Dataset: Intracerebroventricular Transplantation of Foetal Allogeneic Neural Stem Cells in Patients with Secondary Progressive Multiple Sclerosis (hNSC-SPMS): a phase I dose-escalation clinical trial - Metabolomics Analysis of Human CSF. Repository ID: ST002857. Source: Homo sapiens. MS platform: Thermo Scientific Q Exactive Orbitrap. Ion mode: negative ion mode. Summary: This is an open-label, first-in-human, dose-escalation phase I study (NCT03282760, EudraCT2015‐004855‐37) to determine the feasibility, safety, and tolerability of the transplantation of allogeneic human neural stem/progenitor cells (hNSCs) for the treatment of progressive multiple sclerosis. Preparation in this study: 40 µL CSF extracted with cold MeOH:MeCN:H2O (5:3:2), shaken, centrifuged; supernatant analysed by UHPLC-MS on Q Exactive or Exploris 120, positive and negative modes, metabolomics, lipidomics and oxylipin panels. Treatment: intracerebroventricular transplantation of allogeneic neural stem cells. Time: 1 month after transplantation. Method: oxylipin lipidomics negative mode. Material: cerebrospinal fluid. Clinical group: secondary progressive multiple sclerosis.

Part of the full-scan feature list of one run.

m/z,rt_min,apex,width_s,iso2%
662.0564,5.40,6.2e4,2,37
735.0348,5.40,4.3e4,2,-
576.9972,5.40,4.1e4,2,-
616.1047,5.40,3.6e4,2,-
737.0340,5.40,2.6e4,2,-
703.0242,5.40,2.5e4,2,-
489.2779,5.41,4.2e4,4,-
659.0818,5.41,2.5e4,7,-
439.2831,5.42,7.1e4,2,-
162.0187,5.42,3.3e4,6,-
643.0857,5.42,2.4e4,3,-
569.0672,5.43,2.7e4,5,-
451.0229,5.43,1.1e5,4,24
271.2281,5.43,1.1e5,4,-
595.1018,5.44,2.4e5,4,36
433.0113,5.44,1.7e5,4,21
649.0889,5.44,1.3e5,4,70
527.0565,5.44,4.6e4,4,-
591.0499,5.44,4.4e4,3,-
773.0952,5.44,2.9e4,3,65
592.0505,5.44,2.8e4,3,-
505.0513,5.45,5.6e4,4,26
573.0901,5.45,4.1e4,3,-
537.1142,5.45,4.0e4,2,29
369.3009,5.45,3.0e4,3,-
575.0879,5.45,2.8e4,3,-
493.0697,5.45,1.1e5,5,26
457.3174,5.45,4.9e4,2,-
659.4016,5.45,4.2e4,3,-
383.1024,5.45,2.2e4,1,-
295.1893,5.46,5.7e4,3,-
222.6838,5.46,3.8e4,4,-
165.2610,5.46,3.7e4,2,-
112.9843,5.47,2.7e5,6,-
227.2013,5.47,1.3e5,2,-
169.0974,5.47,2.5e4,16,-
654.4594,5.47,2.5e4,6,-
541.1424,5.47,2.5e4,8,-
224.0322,5.47,1.4e5,2,-
649.0357,5.47,1.1e5,2,53
734.0958,5.47,1.1e5,3,47
123.0551,5.47,5.0e4,17,-
641.1075,5.47,4.8e4,3,40
762.1323,5.47,4.5e4,3,-
125.0708,5.47,2.9e4,12,-
490.9965,5.48,2.4e5,3,32
739.0878,5.48,1.8e5,2,44
717.1056,5.48,1.6e5,2,49
761.1327,5.48,5.5e4,3,-
233.0280,5.48,5.0e4,3,-
307.0472,5.48,4.9e4,3,-
755.1338,5.48,3.6e4,3,67
785.0934,5.48,3.5e4,2,41
721.1291,5.48,2.3e5,3,66
159.0085,5.48,4.8e4,3,-
749.1494,5.48,2.9e4,3,-
568.3623,5.50,1.0e5,3,-
597.0807,5.50,5.2e4,3,25
433.3324,5.50,3.7e4,3,-
685.4179,5.51,3.4e4,3,-
125.0344,5.51,2.6e4,16,-
112.9843,5.52,3.4e5,4,-
327.2332,5.52,2.4e5,2,-
115.9194,5.52,1.9e5,4,-
659.0271,5.52,1.4e5,3,47
731.0669,5.52,1.0e5,3,52
224.0322,5.52,9.8e4,2,-
299.2592,5.52,7.9e4,3,-
248.9602,5.52,7.0e4,18,-
585.5103,5.52,6.6e4,3,-
691.4280,5.52,5.6e4,5,-
643.0859,5.52,5.0e4,3,-
474.1923,5.52,4.7e4,3,-
395.2204,5.52,3.4e4,2,-
557.4787,5.52,2.3e4,2,-
749.0770,5.52,2.2e4,4,-
473.1598,5.52,2.1e4,2,-
160.9728,5.52,2.1e4,9,-
283.2644,5.52,2.4e5,3,-
323.2206,5.52,9.3e4,3,-
613.5414,5.52,5.0e4,2,-
429.1953,5.52,3.4e4,2,-
116.9196,5.52,3.0e4,6,-
475.1602,5.52,2.6e4,3,-
187.1333,5.52,2.5e4,9,-
129.9746,5.52,2.1e4,14,-
352.2860,5.53,2.8e4,2,-
297.2437,5.53,9.5e4,4,-
655.0685,5.53,5.7e4,3,-
443.3017,5.53,2.3e4,3,-
174.0012,5.53,2.2e4,10,-
613.0762,5.54,3.0e5,2,42
431.0328,5.54,2.1e5,7,23
649.0547,5.54,6.7e4,1,91
583.0280,5.54,3.8e4,3,-
659.0824,5.54,3.6e4,2,-
343.0529,5.54,3.5e4,6,-
373.0633,5.55,3.2e5,6,-
497.0930,5.55,1.7e5,12,58
282.9950,5.55,1.1e5,4,-
717.4442,5.55,3.2e4,4,-
585.1168,5.55,2.4e4,1,-
553.1461,5.55,2.1e4,5,-
134.8935,5.55,2.1e4,5,-
557.0598,5.56,2.4e5,2,66
723.1282,5.56,9.9e4,2,38
722.1308,5.56,7.1e4,2,-
740.1222,5.56,3.1e4,2,-
490.9964,5.56,3.4e5,3,26
739.0878,5.56,2.3e5,2,45
446.0852,5.56,1.3e5,2,-
785.0931,5.56,1.2e5,2,55
387.0975,5.56,9.0e4,3,-
649.0350,5.56,8.1e4,1,-
447.0822,5.56,7.4e4,2,-
775.1475,5.56,6.0e4,3,42
755.1335,5.56,5.7e4,3,43
457.3174,5.56,5.7e4,3,-
641.1077,5.56,5.3e4,3,35
163.0606,5.56,3.9e4,3,-
654.0890,5.56,3.0e4,2,-
773.0249,5.56,2.4e4,2,-
761.1328,5.57,3.5e5,3,47
734.0962,5.57,1.7e5,3,52
775.1843,5.57,5.4e4,3,44
759.1146,5.57,5.4e4,3,-
627.0560,5.57,4.6e4,3,-
525.0793,5.57,3.8e4,2,-
748.1468,5.57,3.7e4,2,-
747.1205,5.57,3.1e4,2,-
611.1152,5.58,8.1e4,3,27
565.0160,5.58,2.5e4,4,-
625.1302,5.58,2.2e4,3,-
112.9843,5.58,3.1e5,7,-
473.2825,5.58,3.0e5,5,-
657.0473,5.58,1.4e5,3,34
429.1951,5.58,1.1e5,2,-
463.2342,5.58,7.2e4,14,-
117.9274,5.58,6.5e4,17,-
474.1922,5.58,5.8e4,2,-
411.1582,5.58,5.5e4,7,-
242.1759,5.58,5.4e4,2,-
157.0860,5.58,5.3e4,17,-
729.0870,5.58,5.0e4,3,-
506.1508,5.58,4.0e4,1,-
134.0460,5.58,2.7e4,4,-
639.0370,5.58,2.5e4,3,-
423.1933,5.58,2.3e4,7,-
215.1648,5.58,2.2e4,5,-
165.0659,5.58,2.1e4,14,-
139.0059,5.59,1.4e5,5,-
171.1018,5.59,6.7e4,18,-
515.0516,5.59,6.6e4,2,-
377.0214,5.59,4.9e4,1,-
185.0812,5.59,2.6e4,10,-
159.1017,5.59,2.6e4,10,-
666.5373,5.59,2.3e4,1,-
477.1622,5.59,2.1e4,2,-
537.1141,5.59,3.6e5,3,34
375.0245,5.59,2.8e5,3,-
269.2124,5.59,1.0e5,13,-
421.0301,5.59,9.4e4,2,-
523.0617,5.59,9.4e4,2,-
407.2652,5.59,8.7e4,2,-
667.5337,5.59,8.3e4,2,-
627.1464,5.59,8.1e4,2,-
519.1034,5.59,6.5e4,2,-
583.1191,5.59,6.3e4,2,-
574.0915,5.59,5.1e4,1,-
418.9595,5.59,3.8e4,3,-
285.2072,5.59,2.4e4,1,-
470.1978,5.60,6.8e4,2,-
383.1022,5.60,4.0e4,1,-
345.0321,5.61,7.4e4,2,-
725.0879,5.61,6.8e4,2,-
585.5104,5.61,6.0e4,3,-
100.9322,5.61,3.0e5,5,-
253.2171,5.61,2.1e5,2,-
303.2331,5.61,1.4e5,2,-
241.2170,5.61,8.1e4,2,-
301.0232,5.62,3.4e5,2,-
639.1276,5.62,3.1e5,2,-
549.1305,5.62,2.6e5,4,-
431.1229,5.62,2.5e5,2,-
281.0159,5.62,2.3e5,2,-
115.4046,5.62,2.3e5,2,-
120.8254,5.62,2.1e5,3,-
323.2205,5.62,1.4e5,4,-
432.1233,5.62,1.3e5,2,-
301.0055,5.62,1.1e5,3,-
281.2489,5.62,7.5e4,3,-
115.6543,5.62,7.5e4,2,-
393.0710,5.63,2.2e5,2,-
643.0859,5.63,2.1e5,2,-
653.0887,5.63,1.5e5,3,-
461.8405,5.63,1.1e5,3,-
120.9595,5.63,1.0e5,2,-
120.9417,5.63,9.1e4,3,-
469.2626,5.63,8.5e4,3,-
633.0574,5.63,2.7e5,3,74
